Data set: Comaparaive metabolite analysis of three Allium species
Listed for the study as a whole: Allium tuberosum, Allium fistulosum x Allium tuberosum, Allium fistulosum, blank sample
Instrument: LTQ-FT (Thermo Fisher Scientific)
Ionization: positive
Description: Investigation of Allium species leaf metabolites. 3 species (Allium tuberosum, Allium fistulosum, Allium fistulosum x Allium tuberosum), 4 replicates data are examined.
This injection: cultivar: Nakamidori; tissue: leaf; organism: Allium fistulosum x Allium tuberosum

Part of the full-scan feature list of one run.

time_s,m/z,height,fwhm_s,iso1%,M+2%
1118,387.092,3.2e4,22,-,-
1120,542.147,3.3e4,9,-,-
1120,523.064,2.0e4,18,-,-
1120,810.950,1.6e4,42,-,-
1122,540.612,3.9e4,17,-,-
1122,536.113,3.7e4,8,-,-
1122,378.039,2.6e4,205,-,-
1124,357.082,3.8e4,9,-,-
1124,935.192,2.7e4,10,-,-
1124,482.038,2.4e4,19,-,-
1124,445.181,2.4e4,13,-,-
1126,428.155,9.7e4,11,-,-
1126,697.161,5.9e4,9,-,-
1126,542.096,3.4e4,8,-,-
1128,142.097,4.8e4,19,-,-
1128,235.182,2.9e4,10,-,-
1130,381.035,2.5e4,45,-,-
1131,710.227,1.1e5,9,-,-
1131,380.069,4.7e4,11,-,-
1131,380.067,4.5e4,9,-,-
1133,423.180,9.0e4,11,-,-
1133,384.086,4.8e4,9,-,-
1133,736.187,3.7e4,17,-,-
1133,1495.703,3.6e4,9,-,-
1133,294.264,2.8e4,33,-,-
1133,198.185,2.4e4,16,-,-
1134,906.302,1.0e5,9,-,-
1134,736.156,8.3e4,11,-,-
1134,810.902,4.3e4,14,-,-
1134,376.031,2.4e4,23,-,-
1136,826.238,1.1e5,11,-,-
1136,813.103,1.1e5,9,-,-
1136,742.253,9.7e4,9,-,-
1136,846.302,6.6e4,9,-,-
1136,628.294,5.8e4,11,-,-
1136,480.020,4.8e4,9,-,-
1136,380.119,2.8e4,11,-,-
1136,380.051,2.7e4,9,-,-
1137,796.191,5.6e4,12,-,-
1137,223.513,4.0e4,12,-,-
1137,736.136,2.2e4,17,-,-
1139,728.274,9.2e4,6,-,-
1140,920.296,2.4e4,9,-,-
1144,142.098,5.2e4,11,-,-
1144,610.295,2.1e4,24,-,-
1145,558.255,7.1e4,10,-,-
1145,408.259,6.7e4,8,-,-
1145,491.158,5.6e4,6,-,-
1145,361.165,4.0e4,8,-,-
1145,801.227,3.1e4,8,-,-
1145,540.613,3.0e4,10,-,-
1145,810.434,2.7e4,33,83,-
1145,810.376,2.0e4,35,91,-
1146,702.297,5.8e4,6,-,-
1146,641.153,5.3e4,10,-,-
1146,965.355,2.3e4,19,-,-
1148,493.054,5.7e4,20,-,-
1148,378.039,2.4e4,17,-,-
1148,366.212,1.6e4,6,-,-
1150,142.098,5.4e4,8,-,-
1150,469.354,3.0e4,15,-,-
1150,224.186,1.8e4,6,-,-
1151,434.202,1.1e5,7,-,-
1151,850.372,1.1e5,7,-,-
1151,517.101,7.3e4,9,-,-
1151,790.277,5.1e4,7,-,-
1151,249.206,4.0e4,55,-,-
1151,636.136,3.4e4,7,-,-
1151,1025.451,3.2e4,6,-,-
1151,1018.500,2.6e4,7,118,-
1151,611.161,2.5e4,7,-,-
1153,277.077,9.9e4,9,40,-
1153,1081.305,8.0e4,13,37,-
1153,554.176,2.5e4,42,-,-
1153,811.404,2.3e4,27,-,-
1157,224.012,4.9e4,36,-,-
1157,198.185,1.8e4,70,-,-
1159,567.229,6.9e4,7,-,-
1159,553.076,3.3e4,17,-,-
1159,406.244,3.2e4,8,-,-
1159,796.190,1.8e4,13,-,-
1159,417.108,1.7e4,20,-,-
1159,274.007,1.5e4,58,-,-
1161,441.233,1.1e5,8,-,-
1161,1111.316,6.2e4,8,-,-
1161,371.207,4.0e4,6,-,-
1161,797.087,2.7e4,22,-,-
1163,394.110,7.5e4,8,-,-
1163,262.036,2.0e4,23,-,-
1165,857.108,4.2e4,22,-,-
1165,241.074,3.7e4,17,-,-
1165,512.049,3.1e4,19,-,-
1165,827.136,1.6e4,20,-,-
1165,387.101,1.6e4,20,-,-
1166,399.092,2.4e4,13,-,-
1166,225.076,2.3e4,11,-,-
1166,404.155,2.2e4,15,-,-
1166,790.241,1.7e4,13,-,-
1168,434.129,6.8e4,13,-,-
1168,523.065,5.9e4,23,-,-
1168,142.098,4.7e4,9,-,-
1168,466.192,4.3e4,9,-,-
1168,487.126,2.5e4,7,-,-
1168,827.206,2.5e4,11,-,-
1168,1243.194,2.0e4,9,-,-
1168,208.082,1.8e4,24,-,-
1168,417.095,1.7e4,17,-,-
1170,282.549,5.6e4,24,-,-
1170,369.082,4.3e4,7,-,-
1170,558.107,3.2e4,20,-,-
1170,269.102,2.9e4,7,-,-
1170,790.313,2.4e4,9,-,-
1170,377.181,2.4e4,9,-,-
1170,622.100,2.1e4,20,-,-
1172,790.205,9.4e4,18,34,-
1172,820.216,5.9e4,23,49,-
1172,241.074,4.0e4,9,-,-
1172,414.052,3.8e4,22,52,-
1172,528.044,3.4e4,36,-,-
1172,935.247,2.5e4,9,-,-
1174,827.097,1.1e5,21,42,11
1174,826.090,3.4e4,16,-,-
1174,378.039,2.3e4,20,-,-
1174,797.123,2.0e4,12,-,-
1176,607.095,3.6e4,21,-,-
1176,1213.182,2.4e4,11,-,-
1176,524.068,1.9e4,12,-,-
1177,387.202,7.7e4,17,-,-
1177,709.159,6.1e4,8,-,-
1177,606.052,5.0e4,28,-,-
1179,1003.459,5.0e4,29,117,-
1179,393.248,3.7e4,8,-,-
1179,241.074,3.6e4,9,-,-
1179,610.274,2.6e4,42,-,-
1179,487.018,1.9e4,25,-,-
1180,995.368,6.1e4,28,56,-
1180,142.097,5.3e4,18,-,-
1180,436.182,5.3e4,9,-,-
1180,856.195,4.1e4,11,-,-
1180,306.999,3.2e4,8,-,-
1182,514.101,3.2e4,8,-,-
1182,1495.698,2.3e4,20,-,-
1182,257.102,2.2e4,9,-,-
1183,796.191,1.1e5,8,32,-
1183,412.121,2.1e4,16,-,-
1185,759.182,8.3e4,6,-,-
1185,224.012,5.6e4,6,-,-
1185,736.170,3.6e4,8,-,-
1185,376.032,2.1e4,63,-,-
1185,610.305,1.6e4,6,-,-
1187,638.267,6.8e4,8,-,-
1187,224.186,1.9e4,54,-,-
1188,680.132,6.0e4,9,-,-
1188,919.298,2.9e4,10,-,-
1188,768.305,2.8e4,11,-,-
1188,628.196,2.0e4,27,-,-
1190,920.234,9.5e4,10,-,-
1190,946.715,4.8e4,7,-,-
1190,979.248,3.2e4,7,-,-
1192,389.217,8.2e4,9,-,-
1192,291.174,7.9e4,7,-,-
1192,936.279,3.1e4,7,-,-
1192,775.305,2.2e4,9,-,-
1192,829.223,2.1e4,7,-,-
1194,609.272,9.7e4,25,-,-
1194,676.098,4.1e4,17,-,-
1195,612.155,8.2e4,7,-,-
1195,142.098,5.7e4,34,-,-
1195,236.184,3.9e4,52,-,-
1195,353.557,3.2e4,7,-,-
1195,391.285,2.4e4,98,-,-
1197,224.012,7.1e4,7,-,-
1197,241.074,4.3e4,53,-,-
1197,249.206,4.0e4,83,-,-
1197,463.181,3.6e4,7,-,-
1199,950.245,1.2e5,12,-,-
1199,482.260,5.9e4,8,-,-
1199,695.137,4.6e4,10,-,-
1199,378.029,1.6e4,43,-,-
1201,470.109,9.6e4,16,-,-
1203,543.131,1.9e4,8,-,-
1205,309.191,5.9e4,14,-,-
1205,810.903,5.0e4,52,-,-
1205,315.093,2.5e4,23,-,-
1205,1147.095,2.2e4,10,-,-
1207,505.265,4.7e4,23,-,-
1207,630.102,3.7e4,12,-,-
1209,463.131,1.8e4,86,-,-
1211,269.102,1.1e5,13,16,-
1211,537.208,9.6e4,10,-,-
1211,362.181,4.9e4,7,-,-
1211,916.270,4.5e4,8,-,-
1211,382.103,2.8e4,7,-,-
1211,382.118,2.0e4,12,-,-
1212,754.126,4.5e4,12,-,-
1212,589.086,4.4e4,10,-,-
1212,517.156,3.8e4,10,-,-
1212,771.272,3.3e4,7,-,-
1212,630.123,2.8e4,13,-,-
1212,1143.440,2.6e4,11,-,-
1212,552.201,2.6e4,9,-,-
1212,403.124,2.3e4,8,-,-
1212,635.091,2.2e4,10,-,-
1212,537.219,1.6e4,8,-,-
1216,1004.269,8.2e4,7,-,-
1216,469.354,3.4e4,15,-,-
1216,810.937,2.5e4,35,-,-
1217,142.098,5.1e4,22,-,-
1217,269.103,3.5e4,7,-,-
1217,348.123,2.1e4,7,-,-
1217,856.195,1.9e4,10,-,-
1220,540.613,3.9e4,71,-,-
1220,836.298,3.0e4,6,-,-
1220,195.088,2.9e4,31,-,-
1220,282.101,2.2e4,66,-,-
1220,810.952,1.7e4,74,-,-
1221,367.196,5.3e4,9,-,-
1221,810.381,2.6e4,26,-,-
1221,812.420,2.1e4,25,-,-
1221,382.029,2.0e4,56,-,-
1223,391.160,1.0e5,11,-,-
1225,224.012,7.1e4,34,-,-
1228,386.015,3.8e4,52,-,-
1228,541.280,1.6e4,17,-,-
1229,302.020,2.1e4,13,-,-
1231,979.273,4.3e4,10,-,-
1231,389.217,3.0e4,10,-,-
1231,810.375,2.6e4,48,-,-
1233,405.176,5.0e4,12,-,-
1233,463.152,1.7e4,7,-,-
1234,528.115,6.8e4,7,64,-
1234,418.079,3.3e4,12,-,-
1236,920.234,4.4e4,9,-,-
1236,315.093,1.6e4,25,-,-
1238,419.191,8.5e4,7,-,-
1238,213.112,7.5e4,5,-,-
1238,554.176,2.2e4,52,-,-
1238,376.032,2.1e4,87,-,-
1240,423.130,8.0e4,7,-,-
1240,417.176,5.4e4,5,-,-
1240,517.101,5.1e4,7,-,-
1240,277.078,5.0e4,7,-,-
1240,465.233,4.3e4,9,-,-
1240,208.082,1.5e4,13,-,-
1242,808.361,1.1e5,7,-,-
1242,389.144,5.9e4,9,-,-
1242,610.210,4.0e4,7,-,-
1243,983.441,1.2e5,9,72,-
1243,375.165,7.9e4,9,-,-
1243,594.125,6.1e4,9,-,-
1243,609.339,4.8e4,9,-,-
1243,420.223,4.7e4,7,-,-
1243,475.090,3.6e4,7,-,-
1243,494.260,3.5e4,13,-,-
1243,213.113,3.3e4,7,-,-
1243,844.268,3.2e4,9,-,-
1243,195.088,3.1e4,11,-,-
1243,997.496,2.4e4,13,-,-
1245,707.349,7.5e4,7,-,-
1245,949.241,6.8e4,9,-,-
1245,142.097,4.7e4,11,-,-
1245,337.041,3.0e4,13,-,-
1245,611.168,2.3e4,25,-,-
1247,391.233,6.6e4,7,-,-
1247,346.259,5.7e4,15,-,-
1247,1495.683,2.0e4,23,-,-
1247,378.027,1.8e4,50,-,-
1249,284.085,4.7e4,8,-,-
1249,373.222,4.1e4,22,-,-
1249,630.112,4.1e4,11,-,-
1251,625.307,2.6e4,11,-,-
1251,389.217,1.7e4,11,-,-
1253,241.075,3.4e4,13,-,-
1253,380.094,1.5e4,15,-,-
1254,459.223,1.1e5,18,-,-
1254,249.206,3.5e4,20,-,-
1254,531.153,3.0e4,18,-,-
1256,919.252,5.7e4,9,-,-
1256,609.174,2.6e4,11,-,-
1260,979.271,4.8e4,7,-,-
1262,266.233,4.4e4,115,-,-
1262,988.499,4.2e4,7,-,-
1262,269.808,1.8e4,13,-,-
1262,269.813,1.6e4,9,-,-
1263,988.833,3.6e4,7,-,-
1263,755.106,2.7e4,7,-,-
1263,309.998,1.6e4,31,-,-
1265,479.249,3.4e4,16,-,-
1265,505.265,3.0e4,22,-,-
1265,810.372,2.4e4,33,102,-
1267,224.012,7.8e4,33,-,-
1267,142.097,4.9e4,33,-,-
1267,241.074,4.2e4,27,-,-
1269,405.176,9.9e4,11,-,-
1269,475.217,4.5e4,9,-,-
1269,457.207,4.4e4,9,-,-
1269,492.244,3.2e4,7,-,-
1271,306.999,4.4e4,181,-,-
1271,455.118,3.1e4,13,-,-
1271,491.212,2.8e4,13,-,-
1273,386.015,4.2e4,41,-,-
1273,472.104,2.9e4,15,-,-
1273,378.039,2.8e4,58,-,-
1273,872.090,2.5e4,10,-,-
1273,472.124,2.0e4,7,-,-
1273,454.208,1.7e4,11,-,-
1274,810.450,2.3e4,12,-,-
1274,810.872,2.0e4,59,-,-
1274,269.810,1.7e4,20,-,-
1274,811.438,1.5e4,52,-,-
1276,224.012,9.0e4,16,-,-
1276,553.155,2.2e4,14,-,-
1276,470.094,1.6e4,11,-,-
1280,431.119,2.8e4,21,-,-
1283,750.608,6.5e4,7,-,-
1283,983.866,3.6e4,9,-,-
1283,983.057,3.5e4,9,-,-
1283,269.812,2.4e4,8,-,-
1283,382.029,1.6e4,31,-,-
1285,459.223,8.3e4,9,-,-
1285,142.098,6.4e4,22,-,-
1285,1474.690,2.8e4,7,-,-
1285,539.623,2.7e4,27,-,-
1285,198.185,2.2e4,83,-,-
1285,224.186,2.0e4,80,-,-
1285,507.070,1.8e4,13,-,-
1285,362.254,1.5e4,23,-,-
1286,825.644,7.3e4,8,-,-
1286,331.154,7.1e4,9,-,-
1286,540.245,5.0e4,8,-,-
1286,537.081,3.6e4,9,-,-
1286,427.042,3.3e4,47,-,-
1286,195.088,2.8e4,55,-,-
1286,142.098,1.6e4,14,-,-
1289,401.108,8.2e4,26,-,-
1289,1082.185,6.6e4,9,-,-
1289,825.143,4.0e4,9,-,-
1291,249.206,4.3e4,69,-,-
1291,190.071,1.6e4,61,-,-
1292,404.100,1.1e5,9,-,-
1292,409.079,7.0e4,9,-,-
1292,634.329,6.5e4,7,-,-
1292,763.175,5.3e4,7,-,-
1292,964.991,4.0e4,9,-,-
1294,282.101,2.5e4,37,-,-
1298,603.206,1.2e5,9,24,-
1300,492.244,1.1e5,9,-,-
1301,1076.884,4.9e4,8,-,-
1301,570.164,3.9e4,8,-,-
1301,376.032,2.3e4,63,-,-
1301,1077.219,2.2e4,15,-,-
1301,378.028,1.7e4,24,-,-
1303,224.012,8.7e4,30,-,-
1303,418.134,4.4e4,8,-,-
1303,540.613,3.3e4,30,73,-
1303,518.112,2.7e4,8,-,-
1305,963.826,8.8e4,8,96,-
1305,241.074,5.4e4,74,-,-
1305,628.130,3.3e4,8,-,-
1305,554.176,2.5e4,17,-,-
1305,1103.703,1.6e4,74,-,-
1307,496.054,3.0e4,13,-,-
1307,977.476,2.7e4,8,154,-
1309,746.858,8.6e4,8,101,-
1309,386.015,5.0e4,65,-,-
1309,1010.968,1.7e4,23,-,-
1311,451.218,3.3e4,7,-,-
1311,656.386,3.3e4,9,-,-
1311,376.042,3.3e4,208,-,-
1311,872.091,2.9e4,15,-,-
1311,463.131,2.1e4,26,-,-
1313,620.068,2.7e4,23,-,-
1313,1009.383,2.5e4,28,-,-
1313,1007.507,2.0e4,9,108,-
1315,449.111,1.1e5,11,-,-
1315,614.151,5.8e4,11,-,-
1315,490.138,5.5e4,11,-,-
1315,395.200,2.5e4,19,-,-
1315,811.438,2.0e4,32,-,-
1317,647.245,4.2e4,7,-,-
1317,509.296,4.0e4,7,-,-
1317,810.380,2.6e4,49,53,-
1319,609.220,4.8e4,13,-,-
1319,526.323,3.0e4,9,-,-
1319,395.181,2.2e4,13,-,-
1324,452.064,9.9e4,11,-,-
1324,435.259,2.9e4,11,-,-
1324,477.160,2.7e4,18,-,-
1324,269.810,2.2e4,12,-,-
1326,374.145,7.8e4,11,-,-
1326,269.138,5.1e4,9,-,-
1326,585.275,3.9e4,7,-,-
1326,448.218,3.6e4,5,-,-
1326,362.254,3.0e4,12,-,-
1326,872.291,2.2e4,38,-,-
1327,195.088,2.7e4,56,-,-
1327,235.178,1.7e4,21,-,-
1329,337.041,9.3e4,17,-,-
1329,373.222,6.7e4,19,-,-
1329,354.067,5.7e4,10,-,-
